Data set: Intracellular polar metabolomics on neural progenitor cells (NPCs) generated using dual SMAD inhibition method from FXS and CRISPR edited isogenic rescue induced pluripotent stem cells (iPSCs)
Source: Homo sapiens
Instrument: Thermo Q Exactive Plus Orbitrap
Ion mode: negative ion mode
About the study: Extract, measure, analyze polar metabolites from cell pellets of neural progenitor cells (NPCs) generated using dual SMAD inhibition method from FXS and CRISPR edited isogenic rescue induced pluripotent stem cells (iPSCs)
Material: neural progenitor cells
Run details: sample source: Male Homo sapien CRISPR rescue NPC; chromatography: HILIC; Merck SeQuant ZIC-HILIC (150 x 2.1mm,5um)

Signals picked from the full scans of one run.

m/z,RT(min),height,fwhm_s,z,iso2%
292.892,7.60,1.0e6,14,-,-
346.891,7.62,8.3e5,14,1,40
370.869,7.64,8.0e5,13,1,-
144.869,7.64,7.9e5,19,-,-
198.954,7.64,7.5e5,14,-,-
232.924,7.65,6.4e6,20,-,-
310.902,7.65,1.1e6,16,-,-
234.921,7.65,6.4e5,19,-,-
126.935,7.67,1.5e6,23,-,-
302.066,7.67,1.5e6,18,-,-
117.018,7.69,7.0e6,20,1,-
130.888,7.69,5.8e6,20,1,40
128.891,7.69,5.1e6,16,1,-
286.912,7.69,5.1e6,20,-,-
288.909,7.69,2.3e6,21,-,-
133.049,7.69,1.4e6,26,1,-
258.921,7.69,1.3e6,20,-,-
330.919,7.69,1.2e6,20,1,42
98.965,7.69,1.2e6,7,-,-
164.839,7.69,1.1e6,24,-,-
128.932,7.69,1.1e6,20,-,-
129.031,7.69,1.1e6,13,1,-
233.924,7.69,9.8e5,20,1,-
276.932,7.69,8.7e5,20,-,-
115.002,7.69,8.5e5,13,-,-
73.028,7.69,8.3e5,34,-,-
287.911,7.69,6.8e5,21,1,40
312.908,7.69,1.0e6,22,1,48
308.099,7.71,1.8e6,5,1,2
119.034,7.71,1.1e6,37,-,-
215.032,7.74,3.4e7,9,1,34
133.013,7.74,2.4e6,11,1,-
75.007,7.74,1.2e6,153,-,-
162.838,7.74,1.2e6,11,-,-
160.841,7.74,1.1e6,10,-,-
132.867,7.74,8.1e5,39,-,-
87.007,7.74,7.9e5,50,-,-
197.807,7.76,1.6e6,9,-,-
195.810,7.76,1.1e6,9,-,-
99.007,7.76,1.0e6,39,-,-
199.804,7.76,8.1e5,9,-,-
226.996,7.77,5.2e6,24,1,34
76.969,7.79,4.9e6,10,-,-
91.029,7.79,7.6e5,19,-,-
96.976,7.79,7.3e5,11,-,-
171.067,7.79,7.2e5,31,-,-
74.023,7.83,7.0e5,17,-,-
94.979,7.86,2.0e7,13,-,-
118.050,7.86,4.6e6,14,1,-
134.046,7.88,9.4e6,44,-,-
76.969,7.88,5.2e6,6,-,-
195.050,7.90,4.3e6,13,1,-
131.034,7.90,2.1e6,67,-,-
125.023,7.90,2.0e6,66,-,-
154.061,7.95,2.2e6,17,1,-
96.976,7.95,8.8e5,4,-,-
139.983,7.98,1.7e6,14,-,-
165.039,7.98,6.3e5,16,-,-
172.957,8.02,5.8e6,16,-,-
88.039,8.02,4.0e6,11,1,-
154.946,8.02,2.3e6,14,-,-
179.055,8.02,1.0e6,19,1,-
85.028,8.05,1.0e6,29,-,-
192.087,8.05,1.0e6,19,-,-
71.012,8.05,9.1e5,9,-,-
96.976,8.05,8.9e5,6,-,-
109.039,8.07,1.6e6,29,-,-
94.979,8.09,2.6e7,6,-,-
107.035,8.09,4.5e6,27,1,-
124.006,8.09,1.6e6,6,-,-
145.051,8.09,1.5e6,11,-,-
118.040,8.09,9.3e5,29,-,-
157.051,8.09,8.1e5,31,-,-
130.040,8.09,7.4e5,17,-,-
91.029,8.09,7.3e5,11,-,-
122.035,8.09,7.3e5,31,-,-
111.007,8.09,6.6e5,49,-,-
325.125,8.12,1.2e6,9,1,1
142.998,8.14,2.6e6,10,-,-
319.027,8.14,1.8e6,18,1,6
95.979,8.14,1.4e6,34,-,-
96.976,8.17,1.3e6,7,-,-
313.113,8.17,1.6e6,16,1,1
76.969,8.19,8.9e6,21,-,-
165.018,8.19,1.7e6,14,1,-
121.028,8.19,9.2e5,16,1,-
85.028,8.19,8.4e5,4,-,-
145.061,8.21,6.9e7,16,1,-
127.050,8.21,6.5e6,14,1,-
124.006,8.21,2.9e6,11,-,-
142.998,8.21,2.8e6,10,1,6
174.016,8.21,1.3e6,16,-,-
75.007,8.21,9.9e5,9,-,-
319.078,8.22,7.2e5,13,1,-
175.024,8.24,8.7e7,14,1,1
115.002,8.24,5.1e6,14,1,-
87.007,8.24,2.9e6,18,1,-
173.008,8.24,1.9e6,17,-,-
662.103,8.24,1.7e6,13,1,6
121.039,8.24,1.2e6,20,-,-
129.037,8.24,9.1e5,9,-,-
82.028,8.24,8.0e5,26,-,-
540.054,8.24,2.1e6,13,1,5
129.018,8.26,9.8e5,26,-,-
94.979,8.28,2.7e7,7,-,-
95.979,8.28,1.6e6,7,-,-
131.045,8.31,2.9e6,7,1,-
466.124,8.31,8.0e5,13,1,3
487.178,8.36,4.5e6,10,1,4
113.034,8.36,6.5e5,11,-,-
341.109,8.36,4.1e6,12,1,4
94.979,8.38,2.9e7,10,-,-
161.045,8.38,1.1e7,160,-,-
76.969,8.38,7.9e6,9,-,-
96.976,8.38,1.1e6,17,-,-
473.163,8.38,9.3e5,9,1,4
188.056,8.40,7.7e6,13,1,1
377.086,8.40,1.3e6,10,1,32
154.946,8.45,3.9e6,11,-,-
232.924,8.45,2.1e6,9,-,-
173.957,8.45,1.0e6,11,1,-
174.954,8.45,6.5e5,11,-,-
172.957,8.47,9.7e6,11,-,-
133.013,8.47,1.6e6,13,-,-
292.892,8.47,6.7e5,9,-,-
76.969,8.50,7.7e6,6,-,-
200.056,8.50,1.4e6,13,-,-
208.934,8.50,1.3e6,11,-,-
74.023,8.50,9.9e5,6,-,-
306.077,8.55,1.8e7,10,1,4
94.979,8.57,2.7e7,4,-,-
152.001,8.57,9.1e5,13,-,-
118.040,8.59,6.6e5,7,-,-
157.051,8.59,6.5e5,6,-,-
107.035,8.62,4.5e6,7,-,-
104.034,8.62,2.6e6,11,-,-
145.051,8.62,1.4e6,6,1,-
83.024,8.62,1.3e6,6,-,-
315.081,8.62,1.1e6,10,-,-
91.029,8.62,8.1e5,9,-,-
134.035,8.62,6.5e5,4,-,-
76.969,8.64,9.2e6,7,-,-
74.023,8.64,4.4e6,10,1,-
95.979,8.64,1.8e6,9,-,-
146.045,8.66,8.7e7,13,1,-
94.979,8.66,3.3e7,20,-,-
128.034,8.66,2.4e7,16,1,-
102.055,8.66,1.0e7,14,1,-
114.018,8.66,4.3e6,7,-,-
78.958,8.66,7.2e5,6,-,-
168.027,8.66,6.8e5,14,-,-
174.040,8.69,1.9e8,16,1,1
130.050,8.69,1.4e7,14,1,-
134.046,8.69,9.1e6,69,-,-
115.002,8.69,1.9e6,6,-,-
112.039,8.69,1.4e6,9,1,-
96.976,8.69,1.2e6,14,-,-
175.037,8.69,7.9e5,14,-,-
156.029,8.71,2.3e6,16,-,-
106.040,8.74,1.1e7,10,1,3
107.035,8.74,7.5e6,10,1,29
132.056,8.74,3.0e6,10,-,-
74.023,8.74,2.7e6,6,-,-
145.051,8.74,2.5e6,10,1,-
157.051,8.74,1.3e6,10,-,-
91.029,8.74,1.3e6,10,-,-
171.067,8.74,1.2e6,6,-,-
130.040,8.74,1.2e6,10,-,-
122.035,8.74,1.2e6,6,-,-
134.035,8.74,1.1e6,6,-,-
174.033,8.74,1.1e6,17,-,-
121.040,8.74,1.1e6,34,-,-
159.067,8.74,1.0e6,4,-,-
148.051,8.74,1.0e6,6,-,-
92.024,8.74,8.9e5,10,-,-
136.050,8.74,8.7e5,10,-,-
175.061,8.74,8.6e5,6,-,-
90.008,8.74,8.5e5,8,-,-
105.044,8.74,8.4e5,10,-,-
163.061,8.74,8.3e5,10,-,-
186.078,8.74,7.9e5,10,-,-
147.067,8.74,7.1e5,4,-,-
133.013,8.76,1.2e6,10,-,-
88.039,8.78,6.5e6,8,-,-
244.059,8.78,2.3e6,13,-,-
96.968,8.81,6.4e6,16,-,-
182.058,8.81,4.4e6,14,1,-
83.024,8.81,1.7e6,6,-,-
133.032,8.81,1.3e6,6,-,-
148.051,8.81,9.3e5,6,-,-
134.034,8.81,9.2e5,10,-,-
133.049,8.81,7.4e5,73,-,-
107.024,8.81,6.4e5,10,-,-
174.034,8.81,6.4e5,4,-,-
89.023,8.83,2.0e6,9,-,-
74.023,8.83,1.3e6,10,-,-
115.002,8.85,2.3e6,16,1,-
132.029,8.88,5.1e7,13,1,-
133.013,8.88,2.2e6,7,-,-
94.979,9.00,2.1e7,9,-,-
172.957,9.02,5.6e6,10,-,-
133.013,9.02,2.2e6,10,-,-
107.035,9.04,4.9e6,46,-,-
132.056,9.04,1.7e6,6,-,-
175.024,9.04,1.4e6,19,1,-
118.040,9.04,1.0e6,7,-,-
157.051,9.04,9.3e5,7,-,-
130.040,9.04,8.1e5,7,-,-
148.051,9.04,8.1e5,7,-,-
120.055,9.04,7.3e5,30,-,-
90.008,9.04,7.2e5,37,-,-
426.022,9.04,6.6e5,15,-,-
208.934,9.07,1.3e6,21,-,-
121.051,9.07,9.8e5,32,-,-
83.024,9.07,8.8e5,13,-,-
171.067,9.07,7.0e5,36,-,-
147.029,9.09,1.1e7,13,1,1
111.007,9.09,6.7e5,14,-,-
129.018,9.11,4.2e6,20,1,-
302.534,9.11,6.8e5,10,2,-
606.075,9.12,1.1e7,9,1,5
168.990,9.14,1.5e6,9,-,-
246.968,9.14,1.4e6,8,1,3
85.028,9.14,9.5e5,44,-,-
406.902,9.14,7.5e5,16,1,14
324.945,9.14,9.8e5,8,-,-
613.140,9.14,9.2e5,8,1,6
87.007,9.16,2.6e6,30,-,-
202.072,9.16,9.0e5,16,1,-
191.019,9.21,2.7e6,24,1,-
111.007,9.21,7.8e5,7,-,-
173.957,9.21,6.6e5,30,-,-
232.924,9.23,1.1e6,27,-,-
154.946,9.26,2.7e6,30,-,-
94.979,9.28,2.1e7,13,-,-
101.023,9.28,1.1e7,9,1,1
132.056,9.28,1.7e6,6,-,-
133.013,9.28,1.3e6,9,-,-
96.976,9.28,6.9e5,17,-,-
109.039,9.31,1.8e6,23,-,-
91.029,9.31,9.3e5,43,-,-
122.035,9.31,8.9e5,22,-,-
134.035,9.31,7.3e5,23,-,-
145.013,9.33,1.8e7,13,1,1
78.958,9.38,3.9e6,6,-,-
94.979,9.43,1.9e7,14,-,-
217.989,9.43,2.0e6,7,-,-
295.966,9.43,2.0e6,7,-,-
132.056,9.43,1.8e6,19,-,-
109.039,9.43,1.5e6,6,-,-
121.040,9.43,8.1e5,40,-,-
140.011,9.45,9.9e6,16,1,1
306.077,9.45,1.0e6,9,1,1
96.968,9.47,6.9e6,4,-,-
234.913,9.47,2.7e6,5,-,-
128.034,9.47,2.1e6,6,-,-
252.924,9.47,2.0e6,5,-,-
312.891,9.47,1.6e6,5,-,-
229.012,9.47,9.2e5,9,1,-
330.902,9.47,6.7e5,4,1,12
333.059,9.50,1.1e6,6,1,4
134.016,9.52,2.1e6,7,-,-
259.022,9.52,8.5e5,14,1,-
237.988,9.52,6.5e5,14,-,-
78.958,9.57,2.0e7,6,-,-
83.024,9.57,1.2e6,6,-,-
82.028,9.57,7.2e5,6,-,-
134.046,9.62,8.4e6,7,-,-
71.012,9.62,9.8e5,9,-,-
133.013,9.64,8.3e7,16,1,1
78.958,9.64,2.0e7,9,-,-
115.002,9.64,1.1e7,14,1,1
176.935,9.67,5.2e6,27,-,-
179.055,9.69,5.8e6,13,1,1
96.968,9.71,2.9e7,10,1,-
128.034,9.71,2.3e6,7,-,-
121.040,9.71,7.2e5,14,-,-
134.046,9.74,8.9e6,7,-,-
194.946,9.74,5.9e6,26,-,-
78.958,9.76,1.7e7,19,-,-
445.053,9.76,1.0e6,10,1,3
334.880,9.81,1.4e6,27,1,-
134.046,9.86,9.3e6,7,-,-
135.029,9.86,5.6e6,7,-,-
96.968,9.88,2.1e7,11,-,-
128.034,9.88,1.9e6,10,-,-
135.029,9.93,6.4e6,11,1,-
207.014,9.93,8.9e5,16,-,-
565.048,9.96,2.1e7,11,1,5
505.989,9.96,3.1e6,17,1,3
402.995,9.98,2.0e6,13,1,3
106.040,10.00,9.2e6,37,1,-
107.035,10.00,5.7e6,39,-,-
109.039,10.00,2.3e6,39,1,-
132.056,10.00,2.2e6,14,1,-
145.051,10.00,1.9e6,29,-,-
83.024,10.00,1.8e6,13,-,-
91.029,10.00,1.2e6,40,-,-
118.040,10.00,1.0e6,6,-,-
121.039,10.00,9.9e5,9,-,-
92.024,10.00,9.5e5,29,-,-
130.040,10.00,8.1e5,39,-,-
133.050,10.00,7.7e5,11,-,-
171.067,10.00,7.3e5,6,-,-
105.045,10.00,6.9e5,39,-,-
90.008,10.00,6.6e5,7,-,-
364.082,10.05,2.5e7,10,1,4
272.089,10.05,1.5e6,10,1,-
134.046,10.07,9.7e6,27,-,-
128.034,10.07,2.2e6,7,-,-
462.059,10.07,8.2e5,12,-,-
246.062,10.10,7.4e5,9,1,-
94.979,10.12,1.1e7,29,-,-
132.029,10.12,1.5e6,10,-,-
175.035,10.12,1.4e6,10,1,-
96.968,10.14,1.5e7,16,-,-
115.002,10.14,9.3e5,50,-,-
128.034,10.19,2.3e6,7,-,-
303.083,10.24,2.8e7,12,1,2
285.073,10.24,1.2e7,11,1,2
401.061,10.24,5.0e6,12,1,3
443.017,10.26,3.4e6,13,1,3
461.027,10.26,1.9e6,13,1,-
184.985,10.26,1.4e6,32,-,-
489.077,10.26,8.4e5,11,1,5
132.056,10.31,1.4e6,10,-,-
94.979,10.38,1.2e7,10,-,-
133.013,10.38,5.1e6,23,-,-
135.944,10.41,2.6e6,43,1,39
296.869,10.41,8.2e5,29,-,-
289.068,10.41,6.4e5,10,1,2
254.913,10.45,3.7e6,32,-,-
374.847,10.45,9.7e5,29,-,-
122.035,10.48,1.1e6,39,-,-
148.051,10.48,1.0e6,39,-,-
157.051,10.48,8.3e5,39,-,-
136.050,10.48,8.2e5,39,-,-
159.067,10.48,6.9e5,9,-,-
133.050,10.48,6.7e5,19,-,-
108.019,10.48,6.6e5,9,-,-
314.880,10.48,2.7e6,31,-,-
134.046,10.50,9.1e6,29,-,-
168.980,10.50,2.6e6,13,1,5
120.055,10.50,7.5e5,37,-,-
236.902,10.53,2.1e6,33,-,-
254.991,10.58,1.8e6,16,-,-
88.987,10.60,1.0e6,7,-,-
96.968,10.62,1.0e7,36,-,-
94.979,10.65,1.3e7,13,-,-
166.974,10.65,1.9e6,12,1,-
244.952,10.65,1.3e6,12,-,-
78.958,10.67,8.0e6,37,-,-
226.941,10.67,7.5e5,13,1,2
96.959,10.72,1.0e7,16,-,-
88.987,10.72,1.7e6,10,-,-
152.001,10.74,7.5e5,62,-,-
611.145,10.77,1.4e6,10,1,-
106.040,10.79,6.1e6,19,-,-
107.035,10.79,4.3e6,12,-,-
145.051,10.79,1.6e6,12,1,-
91.029,10.79,9.1e5,19,-,-
121.040,10.79,9.0e5,71,1,-
121.051,10.79,8.2e5,20,-,-
118.040,10.79,7.4e5,12,-,-
122.035,10.79,7.2e5,12,-,-
148.051,10.79,6.9e5,12,-,-
92.024,10.79,6.7e5,12,-,-
134.035,10.79,6.6e5,19,-,-
157.051,10.79,6.5e5,12,-,-
163.061,10.79,6.4e5,20,-,-
133.013,10.82,4.1e6,16,-,-
83.024,10.82,1.6e6,12,-,-
98.955,10.86,1.6e6,13,-,-
174.937,10.89,4.4e6,13,-,-
194.927,10.89,1.3e6,9,-,-
252.915,10.89,1.3e6,12,-,-
348.903,10.89,8.5e5,13,1,10
96.959,10.91,3.3e7,7,-,-
94.979,10.91,1.4e7,13,-,-
132.056,10.91,1.6e6,10,-,-
128.034,10.96,1.7e6,7,-,-
87.007,10.96,9.1e5,75,-,-
173.008,11.01,2.1e6,13,1,-
129.018,11.01,1.8e6,14,1,-
482.962,11.01,9.6e5,21,1,4
191.019,11.03,3.9e7,32,1,-
111.007,11.03,5.6e6,20,1,-
133.013,11.08,2.9e6,22,-,-
94.979,11.13,1.6e7,9,-,-
134.046,11.13,9.8e6,49,-,-
87.007,11.13,9.2e5,16,-,-
78.958,11.15,5.6e6,35,-,-
137.939,11.22,7.8e5,12,-,-
137.939,11.30,9.1e5,6,-,-
304.079,11.34,1.6e6,10,1,2
94.979,11.46,1.7e7,9,-,-
94.979,11.54,1.5e7,4,-,-
76.969,11.54,4.1e6,39,-,-
94.979,11.56,1.6e7,4,-,-
422.088,11.56,6.9e5,10,1,3
